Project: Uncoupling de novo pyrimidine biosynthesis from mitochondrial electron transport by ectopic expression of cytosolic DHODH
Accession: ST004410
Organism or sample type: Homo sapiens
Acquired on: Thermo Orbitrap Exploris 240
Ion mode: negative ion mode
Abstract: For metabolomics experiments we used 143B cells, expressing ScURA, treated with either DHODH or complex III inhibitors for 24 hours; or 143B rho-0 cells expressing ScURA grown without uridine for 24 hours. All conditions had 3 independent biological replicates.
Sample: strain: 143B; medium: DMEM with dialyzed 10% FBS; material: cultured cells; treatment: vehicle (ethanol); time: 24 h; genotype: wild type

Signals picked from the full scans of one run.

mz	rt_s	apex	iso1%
336.887	579	2.5e5	-
60.986	580	6.7e5	-
60.981	580	2.4e5	-
236.023	580	1.5e5	-
611.145	581	2.0e6	-
197.895	581	3.7e5	-
239.140	581	2.6e5	-
205.035	581	1.5e5	-
116.035	581	1.3e5	-
667.064	582	1.1e6	23
305.069	582	5.3e5	-
333.028	582	2.7e5	-
633.126	582	1.8e5	-
709.121	583	3.4e5	-
613.140	583	2.1e5	-
205.160	583	1.6e5	-
60.986	584	5.3e5	-
612.148	584	4.7e5	-
765.041	584	3.5e5	-
275.089	585	3.0e5	-
191.020	586	1.8e6	-
434.863	586	3.9e5	-
113.024	586	2.5e5	-
353.004	586	2.1e5	-
216.928	587	6.6e5	-
465.982	587	2.4e5	-
588.075	588	3.7e5	-
174.947	588	2.0e5	-
166.994	588	1.7e5	-
61.001	588	5.6e5	-
88.988	588	4.0e5	-
61.004	588	2.7e5	-
281.249	588	2.6e5	-
90.971	588	2.6e5	-
60.990	589	5.9e5	-
241.217	589	2.4e5	-
88.040	589	1.9e5	-
98.967	590	1.2e6	-
226.865	590	4.6e5	-
261.073	590	3.9e5	-
257.240	590	3.6e5	-
238.910	590	2.2e5	-
171.103	591	4.0e5	-
118.952	591	2.9e5	-
255.237	591	2.2e5	-
229.047	591	1.9e5	-
247.057	592	5.7e5	-
602.920	592	5.0e5	-
334.957	592	3.4e5	-
580.938	592	2.6e5	-
100.986	592	2.0e5	-
166.975	593	1.3e6	-
176.926	593	7.5e5	-
266.900	593	5.3e5	-
163.062	593	2.3e5	-
100.040	593	1.4e5	-
194.937	594	1.3e6	-
133.014	594	3.0e5	-
314.896	594	2.9e5	-
143.071	595	2.6e5	-
103.999	595	1.8e5	-
131.071	595	1.5e5	-
196.885	596	5.2e5	-
216.919	596	4.7e5	-
251.962	596	4.0e5	-
359.001	596	3.0e5	-
161.046	596	2.2e5	-
138.971	597	6.2e5	-
184.959	597	2.7e5	-
372.984	598	1.2e6	-
216.909	598	1.2e6	-
504.930	598	1.0e6	-
402.994	598	5.7e5	-
196.932	598	4.3e5	-
504.942	598	4.2e5	-
472.976	598	3.0e5	-
195.927	598	2.6e5	-
174.937	598	2.0e5	-
271.228	598	1.7e5	-
196.923	599	1.6e6	-
275.017	599	1.3e6	-
602.909	599	6.6e5	-
580.928	599	5.9e5	-
98.956	600	5.8e5	-
101.061	601	1.4e6	-
272.924	601	4.4e5	-
288.987	602	1.3e6	-
87.009	602	6.1e5	-
246.939	602	3.3e5	-
218.905	602	1.7e5	-
226.862	603	6.5e5	-
310.969	603	4.0e5	-
89.043	603	2.1e5	-
100.040	603	1.7e5	-
129.019	604	2.0e6	-
85.030	604	8.3e5	-
82.030	604	2.7e5	-
290.968	604	2.2e5	-
184.955	605	3.0e5	-
161.046	605	1.9e5	-
165.041	605	1.4e5	-
202.950	606	4.0e5	-
204.945	606	1.9e5	-
442.016	607	6.7e5	-
310.979	607	3.4e5	-
163.062	607	2.7e5	-
237.134	607	2.3e5	-
344.916	607	1.9e5	-
87.009	608	6.6e5	-
226.864	608	5.3e5	-
118.951	608	1.8e5	-
251.470	609	4.1e5	-
290.945	609	2.9e5	-
436.955	609	2.2e5	-
503.946	610	3.5e5	-
436.965	610	3.5e5	-
338.988	611	1.5e6	-
503.959	611	3.3e5	-
131.035	611	2.6e5	-
157.087	611	1.8e5	-
604.070	612	5.7e5	-
60.986	613	6.9e5	-
61.000	613	6.2e5	-
402.010	613	2.9e5	-
71.014	613	2.1e5	-
80.965	614	4.2e5	-
579.954	614	2.3e5	-
162.982	614	2.0e5	-
198.918	614	1.6e5	-
88.040	615	1.6e5	-
131.071	616	2.1e5	-
118.952	616	2.0e5	-
601.936	617	3.1e5	-
78.959	619	4.9e5	-
87.045	620	1.6e5	-
281.160	620	1.3e5	-
293.176	621	1.7e5	-
202.072	621	1.4e5	-
194.946	623	5.3e5	-
392.892	623	1.8e5	-
71.014	623	1.5e5	-
432.970	624	4.0e5	-
227.992	626	2.7e5	-
156.946	626	2.1e5	-
368.999	626	1.1e5	-
100.986	627	2.4e5	-
308.057	627	2.0e5	-
505.988	627	2.0e5	-
216.928	628	3.7e5	-
154.062	628	3.6e5	-
251.041	628	2.1e5	-
239.140	629	2.9e5	-
198.918	629	2.4e5	-
185.155	629	1.7e5	-
336.887	629	1.2e5	-
134.895	630	4.8e5	-
111.020	631	1.5e5	-
136.892	631	1.5e5	-
129.019	632	1.9e5	-
161.046	633	2.2e5	-
720.967	633	2.3e5	-
61.001	634	5.6e5	-
237.134	634	1.6e5	-
601.009	635	1.3e6	-
698.986	635	5.3e5	-
60.986	635	5.3e5	-
166.054	635	5.2e5	-
578.901	635	1.9e5	-
289.010	636	2.7e5	-
184.961	636	1.8e5	-
165.041	636	1.6e5	-
64.337	637	1.2e6	-
622.991	637	3.1e5	-
64.448	637	1.9e5	-
131.035	638	2.1e5	-
87.045	638	1.3e5	-
543.952	639	1.1e6	23
641.942	639	4.7e5	-
559.930	639	3.4e5	-
561.489	639	3.3e5	-
602.012	639	3.3e5	-
402.994	639	3.1e5	-
697.947	639	3.1e5	-
577.903	639	3.0e5	-
71.014	639	1.9e5	-
388.944	640	3.3e5	-
442.016	640	2.4e5	-
157.087	640	1.9e5	-
543.965	642	9.3e5	17
271.473	642	4.4e5	-
61.005	642	1.8e5	-
153.067	642	1.4e5	-
113.024	643	2.7e5	-
129.019	643	1.7e5	-
60.986	644	6.4e5	-
274.872	644	2.6e5	-
115.004	644	2.3e5	-
78.959	645	1.9e6	-
96.960	645	1.7e6	-
176.936	645	1.4e6	-
197.895	645	1.1e6	-
178.884	645	5.5e5	-
194.900	645	4.3e5	-
274.882	645	2.9e5	-
174.957	647	2.0e6	-
194.906	647	8.1e5	-
87.045	647	1.6e5	-
198.918	647	3.3e5	-
238.910	647	2.4e5	-
128.997	647	1.4e5	-
269.249	647	1.3e5	-
285.271	647	1.1e5	-
90.971	650	3.0e5	-
224.916	650	1.8e5	-
88.040	650	1.4e5	-
162.982	650	1.2e5	-
116.929	651	1.2e6	-
117.929	651	1.9e5	-
194.946	652	1.2e6	-
176.936	652	1.2e6	-
216.928	652	6.3e5	-
118.952	652	2.4e5	-
157.123	652	2.2e5	-
131.071	652	1.7e5	-
116.035	655	1.5e5	-
153.067	655	1.3e5	-
196.938	657	5.4e5	-
414.874	657	1.7e5	-
61.006	657	1.7e5	-
158.944	659	2.3e5	-
60.968	659	1.4e5	-
195.906	660	1.9e5	-
157.087	661	2.3e5	-
89.043	661	2.0e5	-
238.128	662	1.9e5	-
60.986	663	6.3e5	-
235.121	664	1.7e5	-
237.134	665	1.5e5	-
239.140	668	2.9e5	-
82.030	669	2.4e5	-
225.007	669	2.1e5	-
157.123	671	1.3e5	-
94.981	672	7.2e5	-
496.026	673	1.5e6	-
342.043	673	6.7e5	-
297.243	673	2.2e5	-
419.987	673	2.0e5	-
216.051	673	1.8e5	-
321.060	673	1.2e5	-
418.039	674	8.6e5	-
60.999	674	5.7e5	-
440.020	674	4.1e5	-
159.528	674	3.4e5	-
615.985	674	3.0e5	-
85.030	674	1.7e5	-
60.968	674	1.6e5	-
157.087	675	2.1e5	-
539.990	675	2.1e5	-
693.972	675	2.0e5	-
240.051	676	7.2e5	-
518.008	676	4.8e5	-
265.057	676	3.3e5	-
255.237	677	2.3e5	-
226.864	678	5.0e5	-
199.170	678	4.9e5	-
131.071	678	1.9e5	-
176.936	678	1.8e5	-
145.098	679	6.0e5	-
343.043	680	5.4e5	-
470.879	680	4.7e5	-
365.025	680	3.2e5	-
316.897	680	3.1e5	-
176.961	680	2.0e5	-
294.915	681	5.5e5	-
281.249	682	2.3e5	-
184.961	682	1.7e5	-
60.991	683	7.7e5	-
60.986	683	6.8e5	-
492.861	683	2.4e5	-
86.975	683	1.6e5	-
100.986	684	2.3e5	-
101.024	685	5.8e5	-
514.843	685	1.2e5	-
157.123	686	2.5e5	-
227.992	686	1.7e5	-
156.946	688	1.1e6	-
112.986	690	5.8e5	-
61.004	690	2.7e5	-
105.056	690	1.3e5	-
86.975	691	2.8e5	-
134.895	692	3.7e5	-
117.929	692	3.0e5	-
216.854	693	5.7e5	-
241.217	693	2.5e5	-
184.961	693	2.5e5	-
178.884	693	2.2e5	-
111.020	693	1.8e5	-
296.820	694	3.1e5	-
85.030	694	1.9e5	-
96.009	694	1.9e5	-
157.123	694	1.7e5	-
294.831	694	1.6e5	-
285.271	694	1.3e5	-
194.906	695	1.2e6	-
195.906	695	2.7e5	-
505.978	695	1.9e5	-
71.014	695	1.4e5	-
197.895	696	2.1e5	-
272.888	696	1.9e5	-
724.830	697	1.6e5	-
82.030	698	1.7e5	-
60.987	699	5.0e5	-
176.961	699	2.2e5	-
492.861	699	2.1e5	-
61.000	700	5.7e5	-
85.030	703	1.7e5	-
252.934	703	1.6e5	-
196.976	704	1.6e6	-
179.883	704	2.1e5	-
131.035	704	2.0e5	-
157.087	706	2.0e5	-
258.913	706	1.1e5	-
161.046	706	1.1e5	-
113.024	706	2.2e5	-
249.885	706	1.2e5	-
112.937	707	1.7e6	-
272.933	707	8.8e5	-
185.118	708	2.7e5	-
288.901	708	2.2e5	-
87.045	709	2.3e5	-
239.140	710	2.1e5	-
570.835	710	1.9e5	-
281.161	710	1.8e5	-
257.240	711	2.6e5	-
351.923	712	1.2e5	-
61.006	713	2.7e5	-
60.980	713	1.6e5	-
344.319	714	2.3e5	-
394.871	715	1.6e5	-
196.939	716	1.5e6	-
184.961	718	1.8e5	-
226.864	719	5.1e5	-
234.923	719	4.0e5	-
111.009	719	2.5e5	-
746.812	719	1.4e5	-
156.946	721	1.5e6	-
89.043	721	2.4e5	-
60.009	721	7.2e5	-
60.986	721	5.6e5	-
82.030	722	1.8e5	-
117.929	723	3.2e5	-
134.895	723	2.0e5	-
143.071	723	1.7e5	-
326.845	724	1.4e5	-
293.176	725	1.4e5	-
157.123	728	2.5e5	-
746.813	728	2.3e5	-
60.969	728	1.8e5	-
185.112	728	1.6e5	-
60.986	729	6.4e5	-
86.975	729	4.9e5	-
115.040	729	3.9e5	-
239.140	729	2.3e5	-
352.924	729	1.9e5	-
101.061	730	1.2e6	-
61.000	730	6.9e5	-
448.897	730	2.7e5	-
237.134	730	1.6e5	-
528.889	730	1.3e5	-
165.041	731	1.7e5	-
255.237	734	1.8e5	-
61.005	734	1.7e5	-
241.217	735	2.0e5	-
256.871	735	1.5e5	-
374.878	736	2.4e5	-
564.831	737	2.5e5	-
592.830	739	2.3e5	-
234.936	740	2.0e5	-
94.990	741	1.7e5	-
269.249	741	1.7e5	-
102.064	741	1.1e5	-
184.961	742	2.4e5	-
82.030	743	1.7e5	-
394.871	744	2.3e5	-
237.134	744	1.7e5	-
61.000	745	5.2e5	-
239.140	745	1.7e5	-
129.056	746	3.3e5	-
352.924	746	2.7e5	-
212.913	746	1.7e5	-
230.914	747	3.2e5	-
116.929	748	1.0e6	-
134.895	748	1.5e5	-
570.835	749	2.0e5	-
60.990	750	7.2e5	-
61.000	750	4.9e5	-
216.925	750	1.8e5	-
297.243	751	2.4e5	-
586.813	751	1.6e5	-
293.176	751	1.9e5	-
